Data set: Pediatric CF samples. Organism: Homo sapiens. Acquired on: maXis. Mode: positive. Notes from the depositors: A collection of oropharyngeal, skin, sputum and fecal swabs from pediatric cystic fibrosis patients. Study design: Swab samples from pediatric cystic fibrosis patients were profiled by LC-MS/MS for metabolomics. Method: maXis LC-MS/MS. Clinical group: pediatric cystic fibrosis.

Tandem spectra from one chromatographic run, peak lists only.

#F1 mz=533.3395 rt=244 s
89.054:280 90.057:99 127.071:107 133.083:999 144.073:156 177.110:428 179.107:101 182.066:121 185.077:98 191.137:159 199.098:106 210.117:98 219.116:116 221.137:355 233.077:320 258.090:104 283.173:358 295.075:102 305.128:118 321.121:131 321.177:219 323.149:369 323.179:323 325.160:192 325.196:419 327.198:103 337.098:127 441.272:186

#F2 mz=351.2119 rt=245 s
105.028:120 105.067:96 149.056:148 151.035:80 155.064:80 181.030:155 184.058:89 186.056:101 190.079:97 191.037:144 197.008:115 199.041:247 206.995:109 211.118:76 213.098:97 215.021:288 225.052:137 225.098:74 240.130:95 263.155:74 265.103:97 277.010:75 290.112:101 305.183:78 332.195:87 333.200:160 349.210:75 351.210:999

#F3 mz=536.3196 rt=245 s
89.056:371 113.053:186 131.066:196 133.083:766 163.071:157 177.108:999 181.049:207 184.071:197 221.140:311 223.091:161 267.156:198 279.136:204 283.176:478 291.115:164 297.144:266 298.146:248 304.119:157 323.139:331 323.181:222 324.152:160 325.158:413 325.198:397 337.099:510 338.110:194 340.103:209 363.115:160 415.140:223 517.201:194

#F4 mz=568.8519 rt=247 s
89.056:422 102.061:103 133.082:999 134.087:112 177.108:519 184.080:99 210.114:102 220.110:128 239.144:165 243.160:129 252.128:190 265.163:111 267.068:116 283.171:122 297.194:102 309.195:131 327.197:102 331.146:123 337.101:384 338.109:131 366.131:221 388.668:115 422.680:116 488.200:144 499.185:195 566.309:160 567.163:129 567.305:239

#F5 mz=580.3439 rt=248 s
89.055:489 109.061:113 133.081:898 144.074:186 166.087:217 177.108:863 178.110:121 221.141:362 241.149:117 263.083:150 265.137:285 267.121:274 267.153:896 268.160:181 283.175:398 305.136:126 327.199:157 337.103:999 338.107:285 365.135:489 366.139:120 398.154:131 425.083:129 427.103:149 481.260:125 496.182:227 571.325:114 577.362:116

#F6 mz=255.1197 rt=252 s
105.028:999 105.060:51 106.035:92 109.026:77 109.096:81 121.062:52 129.068:146 133.010:81 137.995:86 142.069:52 147.883:55 149.058:282 150.053:100 151.072:51 161.004:69 161.044:56 162.073:61 164.996:56 185.021:72 197.012:65 201.109:54 215.018:85 220.101:65 223.085:61 228.111:51 235.049:62 240.062:53 244.161:60

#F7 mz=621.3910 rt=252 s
133.081:425 134.088:174 177.107:425 181.045:86 183.065:251 210.105:111 221.135:115 225.072:98 233.067:117 239.138:99 247.113:92 265.162:230 277.104:999 278.107:217 283.168:112 301.105:85 305.131:488 306.144:149 309.165:251 327.201:103 337.101:408 365.136:327 366.129:245 379.037:87 453.169:86 553.839:92 612.905:89 621.396:88

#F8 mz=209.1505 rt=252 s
81.064:71 91.050:49 91.080:80 93.065:65 104.053:80 104.997:58 105.028:999 106.034:95 106.071:71 107.045:69 107.076:45 115.002:45 115.048:74 120.046:83 126.997:52 128.985:74 133.094:50 148.048:59 149.057:68 161.061:60 163.036:56 172.950:52 173.048:150 181.029:44 191.054:85 192.060:55 199.008:46 199.042:96

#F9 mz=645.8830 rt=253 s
87.039:70 89.054:329 111.069:74 133.081:727 149.056:999 150.059:118 155.101:75 166.089:80 177.109:550 178.114:77 188.096:176 221.135:169 232.128:93 255.104:76 265.159:104 271.098:94 283.169:141 305.131:118 309.176:73 315.117:219 331.149:72 333.123:76 333.165:76 335.112:74 335.179:108 337.100:308 365.138:139 415.144:71

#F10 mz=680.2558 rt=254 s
337.103:487 338.108:135 365.133:999 365.187:44 366.138:294

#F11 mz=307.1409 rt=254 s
105.066:43 106.032:43 147.100:48 155.033:125 173.047:155 174.048:56 191.056:463 193.036:45 209.067:999 209.105:43 210.074:95 227.078:110 229.089:51

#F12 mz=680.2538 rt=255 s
337.102:568 338.106:107 365.133:999 366.137:265 367.140:49

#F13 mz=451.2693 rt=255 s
89.055:298 131.055:448 133.085:409 150.051:252 155.047:209 155.066:229 157.094:223 166.087:275 177.054:292 177.107:745 181.046:999 209.075:250 223.076:351 225.082:302 225.106:298 239.103:219 245.070:215 273.024:298 297.119:254 307.083:223 309.127:213 330.068:215 335.148:232 405.222:307 433.176:221 433.257:209 449.175:244 449.245:421

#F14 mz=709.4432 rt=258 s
133.080:122 177.109:69 233.077:51 337.102:161 365.133:999 365.183:98 366.135:356 701.361:42

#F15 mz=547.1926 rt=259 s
233.077:165 337.103:999 338.103:185

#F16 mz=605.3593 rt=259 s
133.082:133 150.062:142 177.113:113 199.127:104 209.140:105 210.109:100 215.008:101 222.872:96 233.089:108 261.110:131 287.088:127 289.103:999 290.109:247 293.136:329 293.172:192 295.186:197 337.103:997 338.109:127 365.134:729 365.193:105 366.134:115 383.150:185 413.154:153 423.209:106 485.686:108 499.591:119 521.676:99 558.169:102

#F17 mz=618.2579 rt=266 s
85.022:76 133.056:69 137.057:56 213.071:57 235.133:75 267.176:63 303.119:180 315.145:58 317.065:61 329.131:58 332.108:62 335.093:135 337.100:342 338.108:73 339.107:122 342.102:59 349.189:61 351.220:77 365.135:89 366.139:66 389.171:61 399.316:62 437.217:67 499.182:66 615.239:999 616.241:496 616.309:75 618.254:461

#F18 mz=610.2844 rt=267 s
107.047:300 133.084:181 150.072:136 177.108:114 250.078:150 267.157:166 281.150:999 282.153:248 293.170:209 305.152:171 307.166:189 308.150:106 311.080:105 318.151:149 323.162:187 335.088:109 337.102:365 338.097:105 347.166:212 349.178:201 365.139:340 366.145:202 377.168:121 437.242:130 479.264:106 539.273:119 548.280:116 607.338:120

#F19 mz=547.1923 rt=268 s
233.075:153 337.058:46 337.103:999 338.106:200

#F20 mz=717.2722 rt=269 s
149.053:30 167.069:55 181.044:78 184.077:45 195.061:34 195.097:32 221.109:38 285.115:32 331.154:37 337.101:104 337.181:31 347.157:32 357.113:103 365.129:35 391.207:42 399.194:54 403.096:52 407.205:34 407.246:31 445.162:36 449.231:35 468.022:40 489.115:34 522.667:34 527.209:36 546.185:38 715.229:37 717.274:999

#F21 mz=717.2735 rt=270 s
99.037:49 137.059:113 146.086:50 152.070:60 175.105:54 181.045:208 193.118:58 207.104:49 213.090:60 234.107:50 235.091:58 299.079:52 312.010:52 355.109:54 358.120:52 361.021:62 375.177:61 376.901:63 391.212:70 401.151:50 403.221:74 424.214:62 449.128:59 472.159:107 495.043:54 593.409:58 621.359:50 717.269:999

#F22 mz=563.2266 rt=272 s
247.093:50 249.106:398 251.087:45 251.161:51 335.179:48 337.102:999 338.107:176 365.136:72

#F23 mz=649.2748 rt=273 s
335.123:140 337.102:999 338.106:139

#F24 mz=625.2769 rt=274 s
133.096:82 177.112:78 181.087:75 211.072:342 218.111:67 237.091:133 238.090:115 241.084:80 249.094:70 253.082:232 253.120:74 255.095:63 258.062:80 262.085:96 277.120:999 278.126:72 283.140:70 295.128:267 308.193:63 309.155:109 309.194:174 310.205:67 311.178:73 337.103:107 338.114:100 365.131:77 429.158:65 561.348:64

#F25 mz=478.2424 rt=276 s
177.054:88 180.070:78 195.092:82 197.058:221 199.071:251 207.082:95 211.071:999 225.089:384 234.082:78 239.105:90 249.141:118 250.082:88 250.149:129 251.058:88 251.158:631 252.162:178 253.112:112 276.135:74 281.152:869 282.159:158 299.162:70 329.063:71 332.045:72 334.177:74 338.073:69 350.106:69 380.232:76 478.249:70

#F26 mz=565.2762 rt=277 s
251.158:110 335.178:53 337.102:999 338.106:187

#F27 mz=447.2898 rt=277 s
123.041:39 135.114:38 141.076:49 147.116:36 162.063:37 166.094:53 170.072:40 178.996:58 179.032:69 179.067:49 193.044:35 195.024:62 205.156:35 219.080:40 221.029:46 243.172:36 249.184:42 263.082:47 267.057:46 270.082:38 273.159:34 287.139:37 325.150:41 333.171:36 364.060:35 445.259:34 445.743:37 447.291:999

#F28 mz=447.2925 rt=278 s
97.099:85 111.075:80 130.998:73 133.059:93 139.071:283 141.075:71 153.036:75 165.055:66 168.065:65 175.094:81 191.076:68 205.045:74 215.015:84 219.095:99 227.122:192 234.074:85 235.106:82 247.103:68 248.997:78 254.122:85 297.033:72 307.139:66 319.044:70 357.208:73 389.182:78 404.076:115 413.222:72 447.289:999

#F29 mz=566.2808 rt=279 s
251.159:58 337.103:999 338.106:282 563.351:50

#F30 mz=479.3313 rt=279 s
85.025:75 137.058:104 139.109:53 147.076:47 149.065:50 151.078:73 175.071:68 185.116:47 189.128:49 195.122:48 199.028:54 211.068:119 249.138:56 251.123:113 251.160:999 252.160:118 267.160:49 268.107:54 271.145:51 279.124:50 281.154:73 289.093:70 299.075:47 311.282:51 343.261:50 366.139:59 370.065:51 477.281:137

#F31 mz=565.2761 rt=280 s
251.161:140 337.102:999 338.107:232

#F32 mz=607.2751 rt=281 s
97.023:115 103.035:674 107.044:239 127.036:724 145.045:770 147.076:116 163.057:279 169.047:206 173.057:201 177.117:115 189.125:140 197.054:248 215.065:135 247.083:150 261.109:211 267.149:163 285.152:123 307.167:279 319.196:136 337.100:243 347.161:178 349.171:222 365.137:775 366.137:999 367.139:230 373.178:297 391.188:347 399.080:122

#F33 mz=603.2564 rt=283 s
261.103:121 262.113:56 289.140:48 337.114:48 365.133:999 365.187:50 366.136:219

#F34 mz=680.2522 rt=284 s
337.102:420 338.106:90 365.134:999 366.138:177 367.140:47

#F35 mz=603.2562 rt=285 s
133.082:60 261.106:187 365.133:999 366.137:191 387.141:48

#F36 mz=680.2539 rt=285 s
337.102:341 338.108:127 365.133:999 366.138:202

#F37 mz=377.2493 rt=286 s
79.051:76 95.045:64 105.029:404 125.087:69 145.094:108 147.989:60 149.055:61 150.062:155 160.988:364 161.992:143 165.022:82 178.999:447 191.056:88 192.049:59 197.008:567 209.064:120 211.063:61 215.021:999 216.023:87 217.139:138 221.069:86 229.031:124 229.079:73 233.030:186 258.110:82 277.073:76 295.083:372 313.094:193

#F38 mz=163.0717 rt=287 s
77.033:363 91.049:49 105.029:999 106.035:126

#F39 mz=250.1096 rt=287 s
94.072:85 105.030:983 106.033:83 133.030:70 135.045:261 136.080:56 137.043:111 156.084:51 163.016:53 163.073:172 164.025:97 173.060:54 181.032:304 182.044:233 188.023:50 199.041:999 200.038:62 201.044:196 203.052:240 205.049:97 213.066:68 221.062:238 222.062:67 223.060:75 237.055:54 239.074:624 240.071:144 241.067:126

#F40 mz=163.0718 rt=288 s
77.033:410 78.037:127 81.025:43 96.045:43 105.030:999 137.045:49

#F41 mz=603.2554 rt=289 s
261.106:295 262.108:41 365.133:999 366.136:245

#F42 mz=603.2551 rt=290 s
261.107:220 365.133:999 366.139:177

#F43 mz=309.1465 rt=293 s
83.083:123 91.051:121 123.077:130 158.067:139 160.990:130 165.067:173 185.063:124 189.069:277 190.074:288 191.082:193 193.059:124 195.071:132 197.010:176 199.048:340 202.071:166 207.073:121 208.084:161 215.016:154 215.077:145 218.070:194 219.075:999 220.081:213 221.058:150 232.085:184 235.072:410 236.077:150 251.101:212 252.106:277

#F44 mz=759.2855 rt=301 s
89.054:75 121.066:40 133.080:149 177.109:145 283.176:78 297.119:135 298.124:71 323.091:68 327.118:40 337.196:46 339.117:46 355.113:73 373.221:40 417.228:48 427.239:46 429.160:49 445.232:106 446.239:73 459.275:44 507.158:44 580.558:40 583.254:999 584.256:467 585.260:102 757.289:146 757.456:41 759.291:357

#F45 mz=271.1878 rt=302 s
91.046:121 93.058:89 95.009:104 105.028:999 106.944:83 107.056:72 108.083:108 119.082:60 123.038:60 138.997:124 144.068:104 149.055:124 149.087:98 150.063:93 151.105:66 153.104:65 167.065:61 179.034:60 183.083:75 207.061:68 211.164:75 215.023:55 216.029:75 216.082:73 229.033:80 230.137:65 262.120:64

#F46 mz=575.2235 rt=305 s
233.075:41 259.091:281 261.107:371 262.111:45 337.102:999 338.105:222 365.133:241 366.139:54

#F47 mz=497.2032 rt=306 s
99.042:65 105.030:58 108.090:73 135.079:64 137.055:55 138.026:67 149.052:147 153.087:63 167.068:64 175.106:75 184.075:67 193.119:80 209.118:56 230.088:58 235.131:93 257.116:73 259.092:999 260.095:209 261.106:821 262.110:150 263.115:78 280.082:63 301.787:62 317.132:125 318.107:59 377.154:298 437.175:176 439.196:87

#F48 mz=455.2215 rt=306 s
97.060:77 139.106:53 149.054:116 153.090:53 171.100:107 190.112:86 194.068:57 198.977:73 211.088:249 215.021:98 219.052:52 227.054:75 229.089:340 231.057:51 237.113:58 247.099:355 255.101:62 259.132:79 267.110:230 268.119:63 285.116:350 286.119:139 287.081:62 333.128:60 343.136:67 400.186:62 410.251:51 455.225:999

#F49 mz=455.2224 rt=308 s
135.078:104 175.088:59 187.039:64 211.094:464 212.089:67 215.095:61 217.106:63 221.111:55 227.120:54 229.090:55 233.083:53 237.115:53 245.134:242 247.097:171 247.121:107 255.100:88 267.113:287 268.117:80 285.115:242 286.129:64 287.123:60 288.089:61 299.241:57 304.121:61 337.726:55 365.172:57 399.197:65 455.221:999

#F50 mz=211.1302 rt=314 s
77.035:66 79.052:43 104.996:77 105.031:438 107.044:999 108.047:73 116.054:72 117.055:48 120.087:80 142.072:51 150.061:41 155.058:48 163.004:117 165.027:48 174.094:44 177.993:47 181.021:130 184.052:42 197.006:49 199.034:87 201.002:41 205.010:80

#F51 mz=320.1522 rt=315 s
107.044:999 107.083:47 107.103:41 108.049:157 121.062:64 133.060:106 147.076:95 161.058:118 170.067:137 189.127:108 196.002:44 215.022:42 231.066:61 233.081:45 249.079:105 251.091:90 267.086:252
